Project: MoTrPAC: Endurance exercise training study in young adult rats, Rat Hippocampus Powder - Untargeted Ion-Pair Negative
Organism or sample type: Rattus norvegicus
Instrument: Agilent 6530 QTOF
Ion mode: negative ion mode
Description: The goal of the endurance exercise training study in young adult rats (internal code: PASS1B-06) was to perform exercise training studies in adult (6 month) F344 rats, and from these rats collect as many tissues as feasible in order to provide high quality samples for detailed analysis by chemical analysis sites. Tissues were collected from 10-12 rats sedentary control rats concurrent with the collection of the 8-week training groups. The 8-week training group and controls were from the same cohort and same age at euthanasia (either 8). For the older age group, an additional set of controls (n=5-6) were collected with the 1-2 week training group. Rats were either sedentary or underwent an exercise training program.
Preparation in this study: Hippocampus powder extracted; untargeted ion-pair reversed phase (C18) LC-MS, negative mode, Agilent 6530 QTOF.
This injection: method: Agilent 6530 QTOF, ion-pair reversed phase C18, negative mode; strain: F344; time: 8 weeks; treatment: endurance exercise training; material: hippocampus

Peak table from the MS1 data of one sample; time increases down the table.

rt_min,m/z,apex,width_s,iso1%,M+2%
13.77,601.014,1.3e3,9,-,-
13.77,900.061,1.3e3,37,-,-
13.78,838.543,4.5e3,7,52,17
13.78,705.029,2.1e3,11,-,-
13.78,687.023,1.9e3,21,-,-
13.78,881.060,1.8e3,32,85,-
13.78,786.065,1.8e3,9,-,-
13.78,835.567,1.8e3,7,81,-
13.78,816.052,1.6e3,9,-,-
13.78,726.038,1.6e3,24,-,-
13.78,863.065,1.6e3,6,-,-
13.78,724.048,1.6e3,16,-,-
13.78,748.040,1.5e3,7,-,-
13.78,793.521,1.4e3,4,-,-
13.78,866.054,1.4e3,11,-,-
13.78,884.070,1.3e3,14,-,-
13.78,895.054,1.3e3,16,-,-
13.78,794.042,1.3e3,8,-,-
13.78,703.364,1.3e3,5,-,-
13.78,876.062,1.2e3,15,-,-
13.78,698.031,1.1e3,11,-,-
13.80,868.064,2.5e3,53,-,-
13.80,711.026,2.0e3,15,-,-
13.80,834.060,1.9e3,21,-,-
13.80,870.066,1.4e3,28,84,-
13.80,878.070,1.2e3,4,-,-
13.80,676.035,1.1e3,5,-,-
13.80,666.031,1.1e3,5,-,-
13.80,674.034,9.8e2,9,-,-
13.82,237.116,2.1e3,6,-,-
13.82,795.048,1.9e3,8,-,-
13.82,833.057,1.9e3,8,-,-
13.82,800.054,1.6e3,38,-,-
13.82,784.052,1.6e3,11,-,-
13.82,712.038,1.4e3,8,-,-
13.82,724.030,1.4e3,7,-,-
13.82,758.051,1.4e3,19,-,-
13.82,884.058,1.2e3,20,-,-
13.82,888.068,1.2e3,17,-,-
13.82,501.322,1.1e3,5,-,-
13.82,936.074,1.1e3,11,-,-
13.82,474.981,1.0e3,19,-,-
13.83,911.762,4.1e3,68,-,-
13.83,766.052,1.6e3,25,-,-
13.83,844.052,1.6e3,7,-,-
13.83,679.024,1.5e3,6,-,-
13.83,740.051,1.5e3,17,-,-
13.83,866.065,1.5e3,17,-,-
13.83,696.029,1.4e3,11,-,-
13.83,846.062,1.4e3,39,-,-
13.83,870.058,1.2e3,8,-,-
13.83,896.065,1.2e3,34,-,-
13.83,940.009,9.9e2,5,-,-
13.85,401.898,3.2e3,51,-,-
13.85,773.049,2.3e3,15,-,-
13.85,814.061,1.5e3,13,-,-
13.85,885.059,1.4e3,8,-,-
13.85,809.044,1.4e3,5,-,-
13.85,776.046,1.3e3,8,-,-
13.85,647.012,1.3e3,9,-,-
13.85,904.067,1.3e3,27,-,-
13.85,702.036,1.2e3,8,-,-
13.87,287.120,1.8e3,6,-,-
13.87,760.040,1.7e3,34,-,-
13.87,793.038,1.7e3,8,-,-
13.87,514.360,1.4e3,5,-,-
13.87,707.028,1.4e3,15,-,-
13.87,669.018,1.4e3,18,-,-
13.87,738.043,1.3e3,11,-,-
13.87,615.014,1.2e3,6,-,-
13.87,634.024,9.9e2,15,-,-
13.88,786.051,1.4e3,7,-,-
13.88,792.058,1.3e3,12,-,-
13.88,890.068,1.3e3,24,83,-
13.88,653.021,1.2e3,9,-,-
13.88,921.064,1.1e3,10,88,-
13.88,551.325,1.0e3,6,-,-
13.88,886.074,1.0e3,12,-,-
13.88,942.073,9.8e2,7,-,-
13.90,656.830,3.6e3,54,-,-
13.90,802.047,1.9e3,25,-,-
13.90,741.043,1.8e3,10,-,-
13.90,749.047,1.7e3,7,-,-
13.90,729.032,1.6e3,14,-,-
13.90,844.069,1.5e3,11,-,-
13.90,848.061,1.4e3,40,-,-
13.90,857.057,1.1e3,7,-,-
13.90,863.053,1.1e3,8,-,-
13.90,1117.055,1.1e3,7,-,-
13.90,955.050,1.1e3,14,-,-
13.90,599.003,1.0e3,9,-,-
13.90,947.066,1.0e3,5,-,-
13.92,826.785,4.0e3,45,-,-
13.92,1166.694,3.5e3,19,-,-
13.92,786.059,1.6e3,8,-,-
13.92,719.021,1.6e3,13,-,-
13.92,808.045,1.5e3,10,-,-
13.92,722.045,1.2e3,8,-,-
13.92,797.044,1.1e3,11,-,-
13.93,1081.716,3.9e3,20,-,-
13.93,362.254,2.6e3,6,-,-
13.93,706.033,1.3e3,6,-,-
13.93,862.066,1.3e3,24,-,-
13.93,1165.056,1.2e3,12,-,-
13.93,932.085,1.1e3,7,-,-
13.93,864.075,1.1e3,10,-,-
13.93,898.062,1.1e3,15,-,-
13.93,1091.055,1.0e3,6,-,-
13.95,327.197,1.9e3,25,-,-
13.95,1041.048,1.7e3,14,-,-
13.95,788.044,1.5e3,5,-,-
13.95,701.027,1.5e3,8,-,-
13.95,842.056,1.4e3,7,-,-
13.95,832.062,1.2e3,9,-,-
13.95,859.042,1.2e3,11,-,-
13.95,874.059,1.2e3,10,-,-
13.95,677.028,1.1e3,11,-,-
13.95,889.045,1.1e3,10,-,-
13.95,784.041,1.1e3,8,-,-
13.95,919.033,1.1e3,15,-,-
13.95,948.049,1.0e3,5,-,-
13.97,1177.053,1.5e3,14,-,-
13.97,820.059,1.4e3,11,-,-
13.97,426.258,1.3e3,6,-,-
13.97,812.041,1.2e3,8,-,-
13.97,721.021,1.2e3,8,-,-
13.97,723.027,1.1e3,10,-,-
13.97,1013.050,1.1e3,11,-,-
13.97,780.050,1.1e3,8,-,-
13.97,661.009,9.9e2,11,-,-
13.98,411.250,2.5e3,6,-,-
13.98,1089.036,1.3e3,10,-,-
13.98,544.279,1.3e3,23,-,-
13.98,1170.067,1.2e3,7,-,-
14.00,1125.045,1.5e3,13,-,-
14.00,1157.047,1.2e3,11,-,-
14.00,1085.054,1.2e3,19,-,-
14.00,973.035,1.0e3,6,-,-
14.02,1087.038,1.2e3,11,-,-
14.02,1081.030,1.2e3,9,-,-
14.02,1142.061,9.8e2,5,-,-
14.03,1123.003,2.0e3,33,-,-
14.03,1073.041,1.4e3,13,-,-
14.03,1172.068,1.4e3,10,-,-
14.03,1037.044,1.1e3,9,-,-
14.03,1108.068,1.1e3,9,-,-
14.03,906.052,1.1e3,9,-,-
14.03,951.039,1.0e3,10,-,-
14.05,1040.037,2.4e3,25,63,-
14.05,1175.049,1.5e3,8,-,-
14.05,1129.045,1.5e3,16,-,-
14.05,1071.044,1.5e3,19,-,-
14.05,1035.039,1.3e3,18,-,-
14.05,715.022,1.1e3,5,-,-
14.05,814.041,1.1e3,12,-,-
14.05,1106.060,1.1e3,7,-,-
14.07,1075.049,1.3e3,11,-,-
14.07,1122.052,1.2e3,11,-,-
14.08,996.740,4.5e3,47,-,-
14.08,1181.053,2.0e3,14,-,-
14.08,1159.057,1.7e3,15,87,-
14.08,1185.053,1.5e3,20,-,-
14.08,1113.047,1.4e3,19,-,-
14.08,1051.039,1.4e3,20,65,-
14.08,1163.057,1.3e3,17,-,-
14.08,1089.050,1.3e3,7,-,-
14.08,1101.053,1.3e3,16,-,-
14.08,989.042,1.2e3,14,-,-
14.08,1059.050,1.2e3,24,-,-
14.08,1021.039,1.2e3,12,-,-
14.08,1134.073,1.1e3,7,-,-
14.08,987.031,1.1e3,8,-,-
14.08,961.029,1.1e3,13,-,-
14.08,1036.057,1.1e3,7,-,-
14.08,918.058,1.0e3,9,-,-
14.08,975.041,1.0e3,7,-,-
14.08,977.031,1.0e3,14,-,-
14.08,687.007,1.0e3,6,-,-
14.10,741.793,3.6e3,15,-,-
14.10,1166.671,3.2e3,15,-,-
14.10,1101.022,1.9e3,23,-,-
14.10,1165.041,1.9e3,8,66,-
14.10,472.003,1.6e3,85,-,-
14.10,1183.055,1.5e3,16,-,-
14.10,1027.032,1.4e3,11,-,-
14.10,1063.023,1.2e3,12,-,-
14.10,303.198,1.1e3,8,-,-
14.10,927.028,1.1e3,12,-,-
14.10,834.027,1.1e3,14,-,-
14.10,1136.067,1.1e3,5,-,-
14.12,572.309,2.4e3,14,-,-
14.12,1197.054,1.9e3,15,-,-
14.12,1187.057,1.8e3,15,-,-
14.12,1193.062,1.8e3,12,-,-
14.12,1173.058,1.7e3,13,-,-
14.12,1149.039,1.6e3,40,-,-
14.12,1121.048,1.6e3,10,-,-
14.12,1189.052,1.5e3,15,-,-
14.12,1111.046,1.5e3,20,-,-
14.12,1039.030,1.5e3,18,-,-
14.12,1023.025,1.4e3,14,-,-
14.12,1047.039,1.3e3,18,-,-
14.12,1188.077,1.2e3,7,-,-
14.12,1016.044,1.1e3,7,-,-
14.12,1176.067,1.1e3,11,-,-
14.12,366.195,1.1e3,7,-,-
14.12,1018.054,1.0e3,7,-,-
14.12,1012.055,1.0e3,8,-,-
14.12,551.031,9.8e2,6,-,-
14.13,1075.027,1.6e3,18,-,-
14.13,1133.038,1.5e3,20,-,-
14.13,945.028,1.3e3,21,-,-
14.13,1124.039,1.2e3,9,-,-
14.13,1013.032,1.2e3,8,-,-
14.13,965.028,1.1e3,9,-,-
14.13,939.016,1.1e3,13,-,-
14.15,1135.022,2.0e3,23,-,-
14.15,1021.014,1.3e3,6,-,-
14.15,1033.021,1.1e3,8,-,-
14.16,656.817,2.9e3,15,-,-
14.16,1177.026,2.2e3,25,-,-
14.16,1143.023,2.1e3,26,-,-
14.16,1145.036,2.0e3,30,-,-
14.16,468.278,1.8e3,15,-,-
14.16,1153.037,1.8e3,19,-,-
14.16,1119.033,1.6e3,8,-,-
14.16,1179.036,1.6e3,11,-,-
14.16,1037.021,1.5e3,13,-,-
14.16,1029.028,1.5e3,7,-,-
14.16,1095.043,1.4e3,24,-,-
14.16,1011.019,1.4e3,23,-,-
14.16,485.273,1.2e3,16,-,-
14.16,968.024,1.2e3,15,-,-
14.18,362.246,3.7e3,5,-,-
14.18,1040.022,3.4e3,49,-,-
14.18,571.840,2.2e3,10,-,-
14.18,953.018,2.0e3,7,-,-
14.18,1161.026,1.9e3,24,-,-
14.18,486.866,1.8e3,18,-,-
14.18,1085.030,1.7e3,9,-,-
14.18,1068.033,1.4e3,5,-,-
14.18,1024.029,1.4e3,16,-,-
14.18,1114.054,1.4e3,17,-,-
14.18,1053.023,1.3e3,9,-,-
14.18,1046.050,1.3e3,15,-,-
14.18,975.010,1.2e3,26,-,-
14.18,959.016,1.2e3,24,-,-
14.18,141.014,1.2e3,10,-,-
14.18,989.021,1.2e3,13,-,-
14.18,1010.012,1.2e3,8,-,-
14.18,1043.034,1.1e3,18,-,-
14.20,996.718,3.9e3,15,-,-
14.20,911.744,3.3e3,9,-,-
14.20,1187.028,2.3e3,15,-,-
14.20,1038.020,2.3e3,68,67,-
14.20,1117.022,1.9e3,7,-,-
14.20,1122.999,1.9e3,7,-,-
14.20,1061.022,1.7e3,18,-,-
14.20,1045.024,1.4e3,12,-,-
14.20,998.038,1.3e3,13,-,-
14.20,1019.015,1.3e3,11,-,-
14.20,1007.009,1.3e3,11,-,-
14.20,1001.017,1.2e3,31,-,-
14.20,407.257,1.2e3,16,-,-
14.20,957.019,1.0e3,6,-,-
14.21,1121.018,2.0e3,18,-,-
14.21,1051.015,1.9e3,33,-,-
14.21,1171.031,1.8e3,18,-,-
14.21,1163.030,1.8e3,6,-,-
14.21,1046.030,1.7e3,12,-,-
14.21,1107.028,1.6e3,25,-,-
14.21,1020.060,1.0e3,11,-,-
14.23,467.277,3.3e3,29,-,-
14.23,426.226,3.0e3,5,-,-
14.23,739.380,2.2e3,5,-,-
14.23,1125.028,2.1e3,16,-,-
14.23,1087.032,1.9e3,7,-,-
14.23,1075.013,1.9e3,9,-,-
14.23,1108.041,1.9e3,14,-,-
14.23,1139.033,1.8e3,11,110,90
14.23,1115.031,1.8e3,12,-,-
14.23,1099.019,1.7e3,14,-,-
14.23,1091.027,1.7e3,17,-,-
14.23,1082.038,1.6e3,24,-,-
14.23,1025.014,1.6e3,15,-,-
14.23,1063.016,1.5e3,23,-,-
14.23,1015.003,1.4e3,26,-,-
14.23,988.038,1.3e3,14,-,-
14.23,1009.015,1.1e3,7,-,-
14.23,973.009,1.1e3,12,-,-
14.23,914.020,1.1e3,10,-,-
14.23,469.278,1.1e3,19,-,-
14.25,391.281,2.3e3,8,-,-
14.25,1193.033,2.3e3,13,-,-
14.25,1146.034,2.2e3,12,85,-
14.25,1175.023,2.1e3,8,-,-
14.25,1165.022,2.0e3,21,-,-
14.25,1155.024,2.0e3,28,83,101
14.25,717.397,2.0e3,7,-,-
14.25,1197.023,1.9e3,24,98,-
14.25,1022.022,1.9e3,13,-,-
14.25,1151.029,1.9e3,36,-,-
14.25,1133.021,1.8e3,12,-,-
14.25,1031.019,1.8e3,9,-,-
14.25,1091.010,1.7e3,16,-,-
14.25,1173.028,1.7e3,29,-,-
14.25,1178.043,1.7e3,8,-,-
14.25,1112.039,1.7e3,14,-,-
14.25,1053.008,1.6e3,17,-,-
14.25,1071.022,1.5e3,10,-,-
14.25,545.271,1.5e3,6,-,-
14.25,1012.032,1.2e3,12,-,-
14.25,316.915,1.2e3,8,-,-
14.25,928.025,1.2e3,7,-,-
14.25,1005.014,1.2e3,36,-,-
14.25,940.013,1.1e3,7,-,-
14.25,471.993,1.1e3,10,-,-
14.25,928.997,1.1e3,9,-,-
14.25,937.003,1.1e3,9,-,-
14.25,954.019,1.1e3,7,-,-
14.25,961.011,1.0e3,24,-,-
14.26,1189.030,2.6e3,26,-,-
14.26,1153.017,2.1e3,17,-,-
14.26,1073.021,2.1e3,13,-,-
14.26,1113.024,2.0e3,18,-,-
14.26,1044.031,1.9e3,8,-,-
14.26,1195.023,1.9e3,22,-,-
14.26,1184.043,1.9e3,30,-,-
14.26,1164.043,1.9e3,17,-,-
14.26,1168.041,1.8e3,21,-,-
14.26,1122.028,1.8e3,37,107,98
14.26,1106.034,1.8e3,38,-,-
14.26,1067.022,1.7e3,15,-,-
14.26,1103.029,1.7e3,16,88,-
14.26,1077.011,1.7e3,15,92,-
14.26,1029.010,1.7e3,14,-,-
14.26,1196.047,1.7e3,9,-,-
14.26,1083.019,1.6e3,14,-,-
14.26,1054.028,1.6e3,18,-,-
14.26,1136.035,1.5e3,18,-,-
14.26,1095.020,1.5e3,9,-,-
14.26,1042.018,1.5e3,5,-,-
14.26,640.389,1.5e3,7,-,-
14.26,1056.032,1.5e3,10,-,-
14.26,1020.013,1.4e3,34,-,-
14.26,971.018,1.4e3,8,-,-
14.26,990.028,1.3e3,27,85,-
14.26,1035.002,1.3e3,4,-,-
14.26,546.251,1.2e3,16,-,-
14.26,1028.038,1.2e3,10,-,-
14.26,962.019,1.1e3,11,-,-
14.26,963.009,1.1e3,15,-,-
14.26,942.024,1.1e3,13,-,-
14.26,387.018,1.0e3,17,-,-
14.26,1000.027,1.0e3,10,-,-
14.26,908.013,9.9e2,15,-,-
14.28,1038.007,2.2e3,10,-,-
14.28,468.275,2.2e3,36,-,-
14.28,1064.024,2.1e3,41,73,-
14.28,1181.022,2.1e3,17,-,-
14.28,1142.045,2.0e3,23,-,-
14.28,1180.037,2.0e3,23,-,-
14.28,1130.037,1.8e3,18,-,-
14.28,1109.022,1.8e3,15,-,-
14.28,1077.026,1.7e3,9,90,96
14.28,1100.032,1.7e3,35,-,-
14.28,1132.037,1.7e3,42,-,-
14.28,1104.024,1.7e3,37,-,-
14.28,1160.035,1.7e3,33,-,-
14.28,434.278,1.6e3,6,-,-
14.28,1049.023,1.6e3,25,-,-
14.28,1069.013,1.6e3,23,-,-
14.28,1076.033,1.5e3,22,-,-
14.28,1120.034,1.5e3,14,-,-
14.28,1033.001,1.5e3,6,-,-
14.28,1081.011,1.5e3,5,-,-
14.28,956.999,1.4e3,5,-,-
14.28,1030.026,1.2e3,13,-,-
14.28,946.021,1.1e3,10,-,-
14.28,954.030,1.1e3,11,-,-
14.28,512.294,1.1e3,8,-,-
14.28,415.343,1.0e3,9,-,-
14.30,1163.020,2.0e3,9,-,-
14.30,1055.009,1.8e3,23,-,-
14.30,1149.015,1.8e3,9,-,-
14.30,1118.034,1.8e3,29,-,-
14.30,1127.018,1.8e3,26,-,-
14.30,1089.015,1.5e3,21,-,-
14.30,970.008,1.4e3,19,-,-
14.30,132.920,1.2e3,10,-,-
14.30,918.995,1.1e3,11,-,-
14.30,112.983,1.1e3,10,-,-
14.30,987.007,1.1e3,13,-,-
14.30,390.301,1.1e3,19,-,-
14.31,1111.008,2.0e3,13,-,-
14.31,1041.015,1.9e3,26,-,-
14.31,1096.027,1.8e3,15,-,-
14.31,1088.033,1.8e3,13,-,-
14.31,1034.009,1.7e3,17,-,-
14.31,1150.038,1.6e3,19,-,-
